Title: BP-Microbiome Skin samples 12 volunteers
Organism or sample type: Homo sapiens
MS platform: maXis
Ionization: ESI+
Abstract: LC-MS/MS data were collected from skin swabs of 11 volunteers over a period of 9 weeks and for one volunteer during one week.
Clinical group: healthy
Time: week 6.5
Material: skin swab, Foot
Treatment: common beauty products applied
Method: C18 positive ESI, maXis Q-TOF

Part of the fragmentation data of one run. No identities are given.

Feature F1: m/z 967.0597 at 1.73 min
231.0683	200
250.9136	284
341.9414	264
433.9587	277
564.8196	251
565.9540	219
677.9828	516
688.1940	322
701.8514	380
711.8616	354
716.9306	200
718.3259	264
755.2697	258
789.9810	612
790.0430	245
837.8009	226
896.2042	367
918.9675	264
922.0090	999
922.8284	219
922.9885	445
923.0367	200

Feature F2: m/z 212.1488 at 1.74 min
104.9434	275
149.0568	397
167.0695	314
173.1154	263
193.0919	295
195.1229	999

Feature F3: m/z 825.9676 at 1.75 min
125.0284	153
261.9143	191
263.9063	273
340.9606	143
387.8911	218
399.4674	153
402.9515	174
451.9009	201
477.9033	136
479.9480	116
579.9577	198
582.9441	157
591.2095	252
697.0566	222
718.7095	143
718.9867	133
752.1697	123
777.8795	133
781.9933	177
822.0197	191
824.0139	123
825.9650	999

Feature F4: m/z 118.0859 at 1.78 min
116.9627	218
117.0896	165
117.9649	210
118.0865	999

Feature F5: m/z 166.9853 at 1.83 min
84.9623	443
89.0565	398
105.9754	346
107.0494	360
114.9718	428
130.9679	376
131.0732	548
132.0210	496
132.0416	593
148.9768	383
149.0811	368
149.9660	428
151.0936	999
155.0129	263

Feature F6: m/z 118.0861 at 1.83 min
98.5948	113
118.0875	999

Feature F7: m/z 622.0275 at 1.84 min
117.0875	511
157.0242	418
165.0535	302
239.0442	325
267.9521	302
271.0917	325
290.9876	410
327.0215	349
349.1361	271
353.9554	449
354.7488	356
402.1858	279
405.1053	426
412.0125	310
450.8071	426
492.0787	310
513.2437	372
516.0668	325
539.2261	263
553.8933	457
558.0134	457
622.0225	999

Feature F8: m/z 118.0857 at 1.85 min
93.0570	186
118.0876	999

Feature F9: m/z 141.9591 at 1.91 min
81.0700	933
84.9659	670
97.0611	289
107.0411	776
111.0326	749
120.0486	762
125.0950	999

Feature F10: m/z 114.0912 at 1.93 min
113.0233	212
114.0923	999

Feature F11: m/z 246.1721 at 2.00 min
85.0257	797
116.9864	447
129.0571	999
130.0514	723
139.0492	436
183.1086	659
187.1001	521
188.0699	500
210.0105	447
211.0951	276
231.1138	436

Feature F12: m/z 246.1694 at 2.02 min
135.1226	189
136.0717	170
139.0421	189
144.0991	114
145.0719	272
159.9724	242
187.0896	61
188.0916	212
229.2166	193
246.1658	999

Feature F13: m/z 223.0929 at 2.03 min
159.9648	368
176.9710	323
195.1220	323
205.0760	323
210.9131	353
223.0961	999

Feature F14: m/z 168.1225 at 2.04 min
89.0574	563
107.0720	545
123.1197	518
126.0285	391
127.0728	154
141.0583	245
144.9690	463
151.1074	999
153.0072	427

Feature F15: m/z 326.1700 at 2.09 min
97.0631	946
118.9729	749
122.0675	696
123.0446	535
136.0810	268
139.0937	607
152.0963	696
153.0908	839
155.1119	232
156.0723	767
156.1337	339
161.0983	982
189.1209	553
195.0748	785
243.9996	767
255.0112	660
257.0756	785
268.2808	999
285.2714	767
286.3199	624
303.2924	696

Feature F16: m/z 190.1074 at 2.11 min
118.0898	151
125.9860	262
127.0773	329
129.0796	346
137.0986	312
143.9975	257
144.0751	307
144.1025	999
145.1105	301
154.9436	335
162.0079	246
165.9767	273
167.9778	223
172.0994	285
190.1099	703

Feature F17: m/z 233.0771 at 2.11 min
121.0133	192
123.1108	265
139.0726	503
143.0485	357
146.0439	384
179.1116	212
183.0977	245
189.0416	324
215.0676	337
217.1102	423
233.0784	999

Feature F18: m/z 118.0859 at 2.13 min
100.0211	199
118.0859	999

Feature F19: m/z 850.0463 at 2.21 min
245.9315	314
246.9176	322
248.9146	532
319.9348	362
327.1865	379
367.2575	403
422.1329	644
489.8933	314
501.1552	330
542.8923	338
543.9628	370
587.0856	540
638.6225	427
675.9615	419
707.1271	370
725.0648	306
765.5252	588
807.8242	306
807.9948	999
808.0474	403
809.0095	370
850.0555	693

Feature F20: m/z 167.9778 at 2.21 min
102.9731	276
105.9844	544
123.1173	418
141.0543	418
151.0388	984
151.0950	999
155.1415	365
167.9777	626

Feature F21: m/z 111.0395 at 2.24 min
87.0028	999
90.9537	403
91.0314	771
96.0092	508
99.0156	447
100.0151	447
106.0152	526
108.0182	614

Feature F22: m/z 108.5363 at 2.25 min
87.0028	663
92.5035	106
95.6269	186
97.5140	460
98.5113	999
100.2499	415

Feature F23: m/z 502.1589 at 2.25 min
137.0612	534
138.0639	465
139.0373	465
167.0668	491
173.0629	457
174.1552	388
203.0539	362
210.9014	586
229.1382	362
233.0851	775
254.1451	448
273.1212	543
274.9674	448
283.1866	508
285.1738	526
301.2012	379
303.1241	439
306.1272	413
343.1184	448
460.8441	474
487.1121	413
502.1600	999

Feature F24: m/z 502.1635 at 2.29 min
159.0484	378
185.0937	302
202.0186	216
226.1540	194
245.0502	189
247.1147	200
258.0263	389
259.0876	259
280.2339	200
288.2101	194
301.1600	227
302.9601	222
317.0790	313
324.1553	330
369.1195	211
372.6568	400
407.4813	324
433.0345	313
450.9336	238
481.6872	194
485.1050	189
502.1596	999

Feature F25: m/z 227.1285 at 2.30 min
103.0438	598
109.0600	150
114.9590	346
140.0895	102
149.0641	999
165.9587	346
167.0309	440
167.0695	142
183.0601	456
195.0637	464
208.1047	472
211.0921	582
212.0145	480
218.9301	393
227.1290	448

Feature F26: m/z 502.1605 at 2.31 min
133.0554	164
157.0864	156
170.0789	182
173.1153	185
174.1710	229
189.0935	236
206.0535	153
231.1528	214
249.0622	156
257.1189	254
268.1147	156
273.0524	142
279.1633	127
341.0742	134
372.1426	182
387.0613	138
400.0276	229
403.1029	145
415.9639	153
479.2207	185
483.3376	145
502.1632	999

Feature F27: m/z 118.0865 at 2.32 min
117.0573	197
118.0879	999
118.1179	36

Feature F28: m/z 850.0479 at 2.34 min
186.0849	310
195.1136	245
239.0594	245
287.0064	275
313.1021	265
355.0781	260
372.0813	255
419.8449	330
501.1656	415
626.7722	290
672.2663	305
683.2379	355
725.3435	285
737.2779	285
801.2331	290
807.9943	999
808.0492	260
808.1185	255
808.9928	370
809.0143	250
810.0297	280
850.0435	509

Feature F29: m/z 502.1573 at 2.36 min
126.0507	227
173.0395	243
203.0739	239
213.0868	184
225.0462	243
273.0360	212
276.9623	247
283.1500	266
317.0737	212
320.1271	196
325.1834	219
338.1107	243
347.1701	192
379.0467	298
423.6827	247
458.0747	196
465.0833	184
472.1105	180
496.3742	204
500.1993	180
500.2927	219
502.1644	999

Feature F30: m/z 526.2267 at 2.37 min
148.0755	329
183.0843	285
195.1040	449
211.0750	999
225.1298	272
251.0962	329
257.1011	392
267.1209	461
269.1183	266
275.1013	373
283.1527	398
293.1211	278
294.1113	278
301.1014	285
311.1304	525
314.9093	373
316.1346	259
324.1052	291
362.1669	291
406.8957	354
483.3334	367
500.2483	348

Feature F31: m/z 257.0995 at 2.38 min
83.8773	189
105.0676	112
153.0957	122
163.0851	122
176.9261	92
191.0449	28
221.0826	94
221.1122	143
223.0972	115
237.0567	161
239.1517	99
241.1820	79
252.8855	107
255.1128	117
257.1024	999

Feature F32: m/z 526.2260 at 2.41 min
123.0424	546
156.0871	611
183.0708	444
186.1174	527
195.1053	638
198.0766	546
205.0759	555
211.0719	490
212.0879	647
234.1000	666
246.1031	462
266.1328	481
267.1270	647
269.1149	564
293.1210	647
294.1259	620
311.1253	833
347.1555	999
348.1485	444
376.1108	453
391.0373	462
441.1972	527

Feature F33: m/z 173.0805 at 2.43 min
128.1084	283
150.0204	270
155.1093	270
173.0782	999

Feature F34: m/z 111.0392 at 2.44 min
87.0074	789
88.0227	506
96.0063	789
96.9847	407
99.0139	777
108.0162	999

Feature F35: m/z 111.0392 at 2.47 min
79.0158	788
87.0044	655
88.0201	155
96.0063	966
97.9661	677
97.9916	400
99.0148	921
108.0203	999
111.0402	511

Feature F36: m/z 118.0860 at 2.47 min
96.5115	216
118.0863	999

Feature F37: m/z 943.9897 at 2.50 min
162.0685	283
163.0773	316
226.9498	203
291.0891	217
300.1326	292
338.9480	330
458.2616	189
473.4285	278
480.1828	193
483.8315	240
505.0926	264
511.1690	217
532.8556	236
540.2601	226
577.0836	212
685.1147	189
711.9512	207
728.9832	193
804.1503	269
808.3895	278
839.3027	254
943.9854	999

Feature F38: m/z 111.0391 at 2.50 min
96.0089	723
97.0297	744
99.0168	999

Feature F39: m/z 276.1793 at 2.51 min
97.0630	504
99.0433	582
116.0293	601
156.0789	494
159.0859	921
163.1078	543
166.0841	592
170.0633	533
184.0754	999
221.1179	553
222.0856	689
225.1505	465
229.0991	475
232.0695	543
236.9738	494
243.1121	417
243.1502	504
257.1073	475
257.1711	611
258.0734	553
259.1578	427
276.1819	427

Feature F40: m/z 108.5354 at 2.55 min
87.2050	154
88.5075	561
90.9460	479
98.5121	999

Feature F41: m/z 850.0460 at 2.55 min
248.9240	247
297.1437	307
299.9240	258
342.0549	247
348.0592	329
359.9529	302
393.1626	324
394.2158	252
407.0276	285
416.0529	247
431.9633	291
451.9510	368
458.2317	263
467.7145	373
561.1916	445
719.5349	346
779.8702	428
787.9686	263
808.0011	999
809.9938	252
815.2143	313
846.3722	247

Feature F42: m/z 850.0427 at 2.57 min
285.2075	284
318.9258	370
387.2373	294
389.1918	264
416.2234	243
429.2080	284
474.1902	228
494.9975	299
541.0598	243
565.2303	355
580.1920	223
652.1674	264
682.2820	274
685.9893	228
775.6130	314
787.2216	228
792.3893	254
803.1417	279
807.9982	619
809.0011	426
838.8710	223
850.0463	999

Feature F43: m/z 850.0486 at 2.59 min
226.0942	361
286.0643	463
287.0638	367
299.9193	301
317.9292	265
375.0668	385
406.2102	349
431.4185	277
501.1512	277
504.4989	265
531.3289	301
575.1896	283
597.2280	277
675.9756	307
703.0314	301
738.2068	283
754.3192	301
799.3157	271
807.9963	999
813.1957	295
844.9394	367
850.0446	367

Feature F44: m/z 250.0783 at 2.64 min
107.0473	276
115.0397	678
117.0939	678
158.9948	562
171.0837	505
171.1176	494
176.0704	655
180.9761	379
181.1179	459
193.0698	735
200.8730	539
215.1492	287
217.1102	655
217.1395	494
222.1064	781
231.0139	999
231.1015	953
232.9395	310
234.0574	471
241.0368	758

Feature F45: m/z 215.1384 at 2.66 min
93.0205	426
109.1004	401
137.1056	210
138.1013	426
141.0653	146
144.0846	305
154.1248	910
162.1015	331
166.0842	395
172.1143	490
172.1351	999
173.1310	286
174.0635	484
190.9954	216
195.9922	286
197.1278	592
198.1281	223

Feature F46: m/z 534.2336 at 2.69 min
137.0565	559
165.0814	415
166.0765	466
224.9985	440
225.2222	576
253.1352	440
267.1520	423
271.0989	999
272.0937	567
273.1049	415
294.0952	415
297.1132	618
301.0737	533
323.1539	559
334.1525	449
450.1065	415
463.2269	483
481.1872	779
492.2195	415
507.8442	584
531.3243	517
532.2136	491

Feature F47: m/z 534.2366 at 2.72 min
100.0907	375
123.0379	398
151.0706	578
180.0626	398
203.0964	398
226.0552	406
226.1897	382
248.0873	375
271.0932	999
271.9857	351
273.1147	398
282.8321	663
283.1631	484
297.1164	468
309.1292	437
362.9842	351
417.0795	359
437.6756	640
451.1317	468
463.1643	382
483.1844	484
501.3333	484

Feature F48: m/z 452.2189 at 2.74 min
107.0472	252
137.0613	185
139.0490	176
156.0726	385
158.0521	319
176.0861	166
200.0904	181
216.0949	166
218.0895	214
235.1016	233
287.0232	314
318.7164	195
325.0792	171
336.2306	252
396.2038	209
404.1492	243
433.2382	181
435.2254	171
437.1851	200
446.4907	176
450.2071	176
452.2202	999

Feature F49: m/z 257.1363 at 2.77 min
95.0872	277
106.0336	316
109.0641	432
133.0852	251
151.0878	284
171.1175	432
179.0344	374
181.1232	309
192.1730	251
193.2327	142
199.1425	232
200.2001	245
221.0529	277
223.1000	200
238.1075	303
238.1535	329
239.0978	425
239.1445	316
239.7422	129
240.1056	258
241.2127	264
257.1370	999

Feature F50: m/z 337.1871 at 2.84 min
101.0577	476
109.0622	546
138.1271	835
139.0483	460
139.0820	578
139.1132	804
139.1336	546
151.1050	492
181.0485	468
182.1361	398
231.0473	445
246.0940	476
255.0335	398
257.0152	351
273.1479	515
277.1113	421
277.1543	343
299.1007	523
314.1021	390
315.1212	406
334.9745	336
337.1840	999

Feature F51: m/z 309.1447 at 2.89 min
95.0834	54
109.1027	61
121.0404	85
133.0922	40
143.1056	43
147.1191	47
155.1062	43
169.0463	47
180.1535	45
220.0712	115
221.0695	51
226.2796	47
238.0820	74
239.0823	49
260.9950	49
290.0978	65
290.1739	42
291.1368	44
293.1552	41
299.1522	41
307.1113	228
309.1452	999

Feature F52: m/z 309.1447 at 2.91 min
95.0620	188
99.0433	221
99.0789	192
100.0847	217
109.0309	246
126.0596	229
133.9719	270
139.0496	184
157.0814	201
165.0737	258
170.0485	221
185.0990	229
192.0766	225
193.0587	242
199.1131	274
221.0825	258
237.1239	188
265.1866	311
275.1719	209
286.0676	266
291.1791	287
309.1433	999

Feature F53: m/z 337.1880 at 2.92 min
89.0601	463
124.0455	560
138.1293	471
139.1194	666
151.0951	471
152.0520	455
155.8480	487
156.1375	577
165.0533	439
185.0585	520
247.1239	455
251.1371	503
259.1547	512
277.1464	422
283.9934	536
284.1375	577
290.0522	495
314.1018	422
320.1945	495
323.8331	503
327.0926	544
337.1857	999

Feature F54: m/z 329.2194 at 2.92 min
86.0339	612
137.0590	517
149.0590	594
176.1257	560
181.0430	517
209.1153	568
219.0771	517
223.0703	620
237.0881	568
239.0717	525
249.0943	534
251.1245	586
252.1809	534
253.0909	594
253.1447	525
269.2290	568
270.1693	655
287.1234	525
290.1436	534
313.1359	646
313.1560	594
329.2188	999

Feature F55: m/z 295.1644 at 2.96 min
96.0882	119
139.0504	350
140.0495	149
152.0398	119
198.1520	76
221.1230	190
236.1758	117
272.8749	155
277.1853	133
295.1684	999

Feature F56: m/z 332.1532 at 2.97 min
123.0776	480
135.0139	488
149.0596	999
151.0367	465
151.0780	450
153.0710	381
170.9901	435
179.0610	526
211.0709	831
217.0222	404
218.0748	526
229.0991	404
231.0772	381
243.1276	427
247.0676	412
252.0798	397
253.0856	381
265.0247	496
291.0755	496
311.0817	663
311.0945	488
314.1687	496

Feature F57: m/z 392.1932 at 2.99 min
139.1217	195
149.0240	486
156.0739	143
163.0774	213
167.0375	210
175.0694	192
187.1167	210
218.0690	154
241.0892	146
242.1497	146
243.1405	169
250.9323	154
260.1494	999
261.1509	338
279.1709	233
305.1229	192
318.1417	160
328.8716	169
343.1590	146
346.7477	160
351.8712	198
392.1958	364

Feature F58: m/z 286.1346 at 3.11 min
89.0320	213
111.1145	546
112.9429	679
125.0594	600
143.0841	693
149.0980	453
157.0963	773
160.0905	906
171.0785	906
207.0620	732
209.1234	546
217.1042	573
227.0576	866
240.1487	759
242.0470	773
247.9120	999
251.1244	573
252.1303	732
258.1699	786
262.9189	293
264.0999	400
269.2518	600

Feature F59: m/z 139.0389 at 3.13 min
84.9573	421
102.9725	666
113.9615	315
116.9648	391
119.0314	380
120.9804	356
121.0258	642
121.0426	356
122.0191	380
122.9608	280
139.0407	999

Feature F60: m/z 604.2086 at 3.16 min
163.0445	145
167.0644	145
174.0635	151
181.0645	188
185.0369	148
188.0671	164
192.0436	153
207.0965	156
265.0993	175
268.1148	148
270.1400	172
277.0913	151
323.1576	153
339.1277	143
342.1399	143
354.1049	148
419.1733	164
419.2913	143
441.1567	183
561.1686	178
600.7018	148
604.2079	999

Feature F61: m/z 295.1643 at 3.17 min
93.0416	161
107.0555	182
116.9391	194
121.0383	130
121.9884	173
125.0951	133
139.0495	291
140.0542	362
161.0731	102
165.1275	170
177.0583	104
181.1233	133
183.0332	180
192.0499	168
204.0751	114
221.1122	85
231.1922	83
249.0089	80
262.9481	142
265.0799	133
279.1302	140
295.1655	999

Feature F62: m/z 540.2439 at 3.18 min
101.0597	284
120.0813	262
151.0707	258
156.0666	284
163.0745	733
164.0385	320
164.0827	249
177.0934	999
181.0496	559
183.0547	284
196.1091	298
221.1170	497
222.1361	284
242.1864	284
287.1257	466
331.1518	670
332.1562	422
343.1025	422
395.4842	329
397.1214	253
492.1006	253
499.5031	315

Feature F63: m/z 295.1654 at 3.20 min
83.0835	382
89.0283	282
93.0665	370
97.1022	270
121.0395	282
139.0507	576
139.0866	347
140.0518	329
151.1098	264
158.0521	253
175.1088	306
185.0071	253
192.0766	364
193.0311	294
203.0880	306
211.0872	311
221.1209	347
235.1779	394
248.1344	311
252.0263	264
277.1837	259
295.1642	999
